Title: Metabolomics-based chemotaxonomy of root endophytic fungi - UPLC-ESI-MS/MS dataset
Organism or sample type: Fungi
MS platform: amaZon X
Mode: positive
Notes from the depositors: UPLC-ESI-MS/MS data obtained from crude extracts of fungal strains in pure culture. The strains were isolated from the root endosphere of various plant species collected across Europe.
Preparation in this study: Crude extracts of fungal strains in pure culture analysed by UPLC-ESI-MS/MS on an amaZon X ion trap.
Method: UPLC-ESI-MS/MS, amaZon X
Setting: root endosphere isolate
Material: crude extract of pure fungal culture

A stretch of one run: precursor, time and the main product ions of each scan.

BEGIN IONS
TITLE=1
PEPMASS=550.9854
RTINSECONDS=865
298.3276 999
299.3739 188
300.3610 38
296.2815 33
END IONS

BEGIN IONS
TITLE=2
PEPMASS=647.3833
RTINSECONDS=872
527.3379 999
528.3220 550
513.2535 509
645.3269 367
419.1279 356
263.0645 199
420.1465 101
514.2832 89
567.2804 82
568.2720 63
END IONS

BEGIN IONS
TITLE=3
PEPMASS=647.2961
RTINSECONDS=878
645.4096 999
527.3326 335
528.3221 106
567.3420 43
483.3739 29
529.2822 25
613.3426 22
END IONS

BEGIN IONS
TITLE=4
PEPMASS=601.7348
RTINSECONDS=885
340.3233 999
545.2945 708
341.3717 386
475.1552 266
483.4198 252
490.1872 239
583.4105 237
546.2975 222
348.7447 194
584.4796 181
END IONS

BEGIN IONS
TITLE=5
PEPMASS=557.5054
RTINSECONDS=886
431.2291 999
539.2653 380
540.3236 373
432.1943 349
499.3419 328
538.4137 311
315.2916 277
513.3546 274
280.0541 195
375.2983 185
END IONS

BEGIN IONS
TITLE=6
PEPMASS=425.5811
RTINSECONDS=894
409.2806 999
406.3591 927
407.2953 580
408.4272 572
380.2781 478
391.2279 409
389.2648 288
379.1669 282
231.1076 278
351.1691 270
END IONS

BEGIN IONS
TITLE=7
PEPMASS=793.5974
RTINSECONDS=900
634.3969 999
424.7565 857
539.2772 723
597.2666 721
366.1681 612
505.3956 606
452.2722 576
790.8420 543
709.4123 536
576.2733 524
END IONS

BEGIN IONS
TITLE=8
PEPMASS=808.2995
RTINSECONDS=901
805.0388 999
679.3918 702
799.7036 670
504.2465 626
805.5530 615
515.8973 601
790.5988 597
805.8261 579
690.3764 577
612.3705 560
END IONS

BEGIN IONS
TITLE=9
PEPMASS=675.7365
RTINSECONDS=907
389.0771 999
541.3022 982
419.1304 791
336.1358 607
657.1600 492
542.2987 473
390.1556 383
660.1063 378
563.1891 322
658.3511 230
END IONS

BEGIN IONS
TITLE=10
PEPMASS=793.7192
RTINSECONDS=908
790.4355 999
482.2496 947
788.1386 907
659.7727 895
598.8036 767
711.1469 754
488.2719 669
732.6898 595
790.8668 589
597.8656 568
END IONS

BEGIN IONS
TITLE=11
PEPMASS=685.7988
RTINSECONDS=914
681.8672 999
681.4592 506
640.3349 356
375.4283 342
464.9282 340
669.2731 249
582.3345 218
683.3967 212
438.3029 200
539.1780 189
END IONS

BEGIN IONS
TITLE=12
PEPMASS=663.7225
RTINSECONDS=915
607.3120 999
551.2833 659
608.2507 400
552.2474 228
495.2926 148
496.2434 59
609.2558 38
553.2711 31
END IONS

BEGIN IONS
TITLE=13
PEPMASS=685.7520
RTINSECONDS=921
678.3674 999
669.5533 905
680.7094 831
489.1469 824
681.2107 758
648.2094 751
682.0237 564
612.8658 509
638.3969 491
593.1495 481
END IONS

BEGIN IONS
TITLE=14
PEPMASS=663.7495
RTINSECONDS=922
607.3175 999
551.3044 700
608.2540 449
552.2612 237
495.2762 142
496.2493 52
609.3169 41
553.2892 34
END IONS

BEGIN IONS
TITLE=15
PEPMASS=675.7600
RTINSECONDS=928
541.2781 999
419.1201 850
563.2587 712
336.1473 563
549.2520 479
542.3304 441
670.6395 263
263.0604 238
350.1606 220
564.2598 165
END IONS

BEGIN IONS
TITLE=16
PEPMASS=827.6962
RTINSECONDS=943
822.2065 999
822.9317 982
822.5505 920
823.5319 879
819.2366 415
438.2750 359
825.5070 357
582.9413 348
417.2543 330
591.2218 304
END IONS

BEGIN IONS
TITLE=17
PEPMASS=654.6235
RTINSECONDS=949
518.3163 999
519.3307 288
532.3331 233
394.3012 200
520.3030 149
592.3778 140
636.3573 107
396.3709 105
395.3686 95
637.2982 85
END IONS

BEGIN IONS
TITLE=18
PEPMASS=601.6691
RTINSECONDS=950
349.1598 999
599.3885 667
350.1334 215
559.2552 75
545.2756 64
583.3688 63
551.4388 50
515.2640 44
552.5281 41
460.3264 36
END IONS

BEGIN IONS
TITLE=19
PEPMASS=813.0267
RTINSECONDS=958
395.2566 999
807.4677 619
656.8113 584
764.5412 570
524.2827 518
803.9374 517
453.3214 498
720.9833 471
466.2184 464
767.1594 454
END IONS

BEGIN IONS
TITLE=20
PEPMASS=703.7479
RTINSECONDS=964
569.3205 999
389.1571 871
419.1757 842
685.4521 588
570.3536 513
696.7160 243
420.1826 243
698.9156 236
673.2963 236
686.3358 210
END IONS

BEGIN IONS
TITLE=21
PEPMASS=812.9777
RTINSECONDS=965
540.2946 999
808.5583 702
805.2881 604
808.2706 526
809.0190 497
719.4216 486
453.2443 473
792.9533 448
803.7413 440
618.3657 438
END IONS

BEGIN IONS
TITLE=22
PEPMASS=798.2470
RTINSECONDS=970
795.4862 999
770.4963 506
489.2414 504
402.2636 481
735.4412 478
790.0049 458
699.8658 445
505.2364 445
781.3352 436
496.8180 429
END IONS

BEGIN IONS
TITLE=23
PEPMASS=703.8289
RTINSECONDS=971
685.3790 999
569.2504 474
701.4904 391
389.1003 377
686.4257 367
684.8767 355
685.1218 330
435.3035 318
669.7682 303
685.9160 259
END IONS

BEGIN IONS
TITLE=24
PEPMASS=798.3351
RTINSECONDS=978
489.2426 999
796.5975 744
778.4161 579
795.9297 536
727.5536 533
546.2534 496
633.4008 483
790.5253 481
794.5731 465
467.2603 464
END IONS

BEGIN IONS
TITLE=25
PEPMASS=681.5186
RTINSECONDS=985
561.3322 999
543.2800 887
663.3590 809
545.3756 379
544.3268 367
392.4165 271
662.8155 220
277.0793 206
393.2967 180
546.1978 172
END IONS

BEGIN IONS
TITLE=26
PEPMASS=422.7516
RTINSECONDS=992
336.2477 999
337.2723 449
134.0867 382
148.1310 140
350.2521 109
296.1653 83
338.2462 72
322.1949 63
351.2397 46
323.1723 43
END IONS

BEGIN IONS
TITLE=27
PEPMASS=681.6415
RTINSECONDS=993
679.4128 999
663.1290 505
663.4080 157
561.2854 148
670.7585 148
678.4026 132
424.2473 131
677.2378 122
543.3835 101
560.7927 92
END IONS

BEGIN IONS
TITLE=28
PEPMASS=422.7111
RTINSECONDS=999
336.2652 999
337.2337 407
134.1127 154
350.2531 140
148.1011 114
351.2753 102
322.2231 77
338.2899 46
296.2217 42
323.2683 25
END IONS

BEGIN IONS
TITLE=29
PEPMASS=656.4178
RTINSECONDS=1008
520.3080 999
654.4641 936
396.3612 598
521.3477 356
640.3306 351
554.8252 200
643.9515 184
534.3510 170
522.3860 156
601.2743 155
END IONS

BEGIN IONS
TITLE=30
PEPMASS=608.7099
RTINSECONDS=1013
464.5551 999
411.2719 732
460.4905 649
543.3658 421
590.3380 390
497.4917 384
547.3970 343
591.3962 333
439.5213 326
519.4280 301
END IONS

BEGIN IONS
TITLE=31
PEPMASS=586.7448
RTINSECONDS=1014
530.3035 999
474.2971 511
531.3005 353
475.2961 163
532.3713 52
476.2955 24
END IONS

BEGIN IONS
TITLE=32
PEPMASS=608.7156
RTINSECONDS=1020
591.4773 999
355.1027 894
318.1156 648
545.3477 641
508.2174 629
606.7826 627
354.4068 579
604.2689 560
519.1784 534
579.3669 526
END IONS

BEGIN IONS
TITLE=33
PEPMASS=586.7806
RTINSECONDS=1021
530.3170 999
474.2858 528
531.2773 372
475.2903 169
532.2559 32
570.4279 21
END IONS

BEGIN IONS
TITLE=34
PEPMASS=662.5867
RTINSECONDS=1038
549.2394 999
336.1295 704
607.2830 425
551.2450 362
550.2552 300
449.2213 278
337.1714 158
450.2725 136
354.1663 97
552.2388 74
END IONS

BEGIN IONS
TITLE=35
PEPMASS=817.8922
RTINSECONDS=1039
812.8071 999
814.3154 995
813.5353 978
813.9560 876
813.1403 693
504.9599 624
438.3206 614
786.4922 552
815.4113 536
812.3660 528
END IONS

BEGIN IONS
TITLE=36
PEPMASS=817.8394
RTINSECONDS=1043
814.5825 999
612.5265 672
466.3208 656
409.1945 618
699.7066 595
605.3849 582
431.2633 574
795.4321 546
621.3628 540
721.0511 526
END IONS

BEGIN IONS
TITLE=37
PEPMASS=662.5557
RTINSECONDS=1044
549.2413 999
336.1655 727
550.2706 365
449.2408 329
551.3180 275
607.2823 200
337.1788 151
450.2083 97
218.1484 60
495.3590 59
END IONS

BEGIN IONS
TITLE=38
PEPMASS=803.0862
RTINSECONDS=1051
798.0149 999
797.4951 722
796.5248 716
795.4815 668
467.2704 543
524.2928 469
798.4969 439
783.7294 425
495.8888 400
438.2650 399
END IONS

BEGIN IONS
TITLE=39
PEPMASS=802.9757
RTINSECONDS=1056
798.4379 999
788.6906 564
795.4731 558
525.3125 442
800.6074 424
781.1574 392
526.9380 373
575.7422 372
797.4472 361
761.2159 348
END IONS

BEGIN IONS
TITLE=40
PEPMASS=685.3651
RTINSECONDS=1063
666.6110 999
667.5857 369
429.0035 218
668.5641 116
430.0233 82
355.0996 65
640.3398 59
630.6270 50
648.4082 49
683.5798 41
END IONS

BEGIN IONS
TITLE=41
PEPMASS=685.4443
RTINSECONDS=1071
666.6279 999
667.6179 434
429.0183 121
668.6404 67
648.5563 66
430.0544 51
282.3041 37
640.3553 33
649.7191 30
677.8574 24
END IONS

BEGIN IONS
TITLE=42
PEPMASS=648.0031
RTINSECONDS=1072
441.2519 999
591.3318 478
385.2296 252
442.2509 227
592.3091 205
347.1531 153
329.1330 107
423.2406 64
535.2869 62
291.0866 61
END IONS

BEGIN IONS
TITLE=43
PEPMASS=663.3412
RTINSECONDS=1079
607.3281 999
551.2782 599
549.2960 447
608.3118 399
552.2650 252
336.1614 191
495.2483 186
550.3113 172
449.2072 89
496.2451 71
END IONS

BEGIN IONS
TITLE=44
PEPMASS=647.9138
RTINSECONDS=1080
441.2385 999
591.3171 417
385.1377 257
442.2646 226
592.2826 154
291.0984 143
347.2064 138
535.2375 97
386.2872 87
636.4464 60
END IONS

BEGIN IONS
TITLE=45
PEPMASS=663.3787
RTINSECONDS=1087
607.3013 999
551.2789 699
549.2714 337
608.2602 300
552.2378 275
336.1611 215
550.2795 149
495.2086 126
449.2085 102
647.3563 74
END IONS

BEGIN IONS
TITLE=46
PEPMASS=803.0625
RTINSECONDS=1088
723.3154 999
795.4609 977
700.9554 895
720.3370 863
311.0542 813
759.6408 739
801.4853 725
533.2181 690
781.3269 659
784.1497 654
END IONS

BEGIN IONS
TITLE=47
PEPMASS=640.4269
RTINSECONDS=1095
196.1468 999
214.1206 423
527.2363 274
427.2074 185
612.2219 139
528.2777 120
542.7323 95
197.1586 84
399.2328 75
618.0342 72
END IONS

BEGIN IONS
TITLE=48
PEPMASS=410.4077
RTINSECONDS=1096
283.1528 999
190.0624 678
162.0903 295
284.1182 265
288.8278 173
289.1476 140
191.0718 86
391.2247 75
318.7204 71
134.0990 64
END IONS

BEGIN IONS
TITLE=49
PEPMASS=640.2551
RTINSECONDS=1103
196.1257 999
214.1042 531
527.2849 215
427.2353 190
528.2968 150
612.2172 140
593.6925 121
197.1833 103
540.6318 97
314.2612 90
END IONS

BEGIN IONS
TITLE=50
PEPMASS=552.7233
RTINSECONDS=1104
361.9108 999
362.8949 168
490.9691 150
492.0086 137
491.4169 136
455.2252 126
359.9021 107
494.2259 98
523.5282 94
493.6967 91
END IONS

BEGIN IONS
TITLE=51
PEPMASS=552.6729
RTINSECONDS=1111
361.8998 999
552.6807 243
492.5764 184
362.8932 174
493.4240 153
523.4850 136
491.7428 129
523.1161 124
494.1078 110
471.6702 101
END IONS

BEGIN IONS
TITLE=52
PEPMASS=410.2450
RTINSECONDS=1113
283.1385 999
190.0694 788
162.0960 501
289.1506 277
284.1699 239
134.1228 140
382.9961 113
163.1153 71
191.0308 69
269.1032 66
END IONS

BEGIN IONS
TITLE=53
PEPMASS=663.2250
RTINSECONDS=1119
607.3062 999
551.2648 737
608.2948 370
552.2653 285
549.2650 247
647.3463 181
336.1868 173
495.2265 121
550.2783 117
648.3580 86
END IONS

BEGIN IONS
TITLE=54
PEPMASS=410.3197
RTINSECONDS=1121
283.1607 999
190.0627 599
162.0878 265
284.1351 247
289.1542 244
382.9983 120
134.1436 94
318.6677 75
163.0983 56
388.6918 54
END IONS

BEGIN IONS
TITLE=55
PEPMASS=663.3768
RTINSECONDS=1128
607.2885 999
551.2716 603
608.2429 396
552.2537 225
549.2537 200
495.2310 141
550.2834 115
647.2757 80
336.2077 80
648.3365 74
END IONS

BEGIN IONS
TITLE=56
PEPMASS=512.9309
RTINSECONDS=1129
455.2528 999
490.4608 911
484.7784 785
486.5145 775
384.9879 763
451.0933 727
437.0876 710
501.7889 700
492.6606 586
492.2982 564
END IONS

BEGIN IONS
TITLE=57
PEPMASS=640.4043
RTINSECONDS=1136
196.0939 999
214.1087 447
527.2179 314
427.2172 198
595.6674 140
594.8192 135
428.1974 125
593.7406 121
197.1154 95
599.1533 93
END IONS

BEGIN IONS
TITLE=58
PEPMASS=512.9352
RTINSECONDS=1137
451.1059 999
492.4265 649
437.2158 560
455.0670 425
493.1868 346
493.8380 302
486.0398 296
472.0588 290
435.1568 288
494.4338 272
END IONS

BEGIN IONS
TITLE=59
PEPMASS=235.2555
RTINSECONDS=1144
207.0026 999
191.0389 927
216.9916 689
218.0843 458
189.1023 433
189.9816 337
148.9305 263
193.0528 236
205.0528 215
194.0218 213
END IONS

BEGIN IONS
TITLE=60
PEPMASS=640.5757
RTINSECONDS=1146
196.1027 999
214.0850 445
527.1829 246
612.2623 244
197.1344 235
427.2283 180
528.2502 129
186.0547 112
445.1721 84
622.3730 84
END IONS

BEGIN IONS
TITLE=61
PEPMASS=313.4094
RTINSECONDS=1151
109.1225 999
257.2433 936
137.1123 818
123.1424 574
151.1373 451
239.2119 413
111.1024 304
131.0941 241
103.0912 210
124.1140 190
END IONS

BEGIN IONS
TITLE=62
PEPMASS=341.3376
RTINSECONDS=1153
285.2964 999
123.0945 371
137.0402 145
293.8504 118
322.3988 115
323.3005 112
139.1668 109
227.2339 105
165.1978 87
202.1239 85
END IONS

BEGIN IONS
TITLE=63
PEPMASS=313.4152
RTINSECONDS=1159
257.1365 999
109.1002 522
103.1154 448
123.0956 198
239.2731 186
238.8657 174
268.7715 174
239.0936 173
137.0862 164
187.0081 163
END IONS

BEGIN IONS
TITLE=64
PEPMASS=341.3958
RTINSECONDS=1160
109.1444 999
285.2867 668
286.2422 640
267.2191 626
137.1342 543
285.0345 440
314.8355 301
103.0059 294
283.0844 265
341.4004 247
END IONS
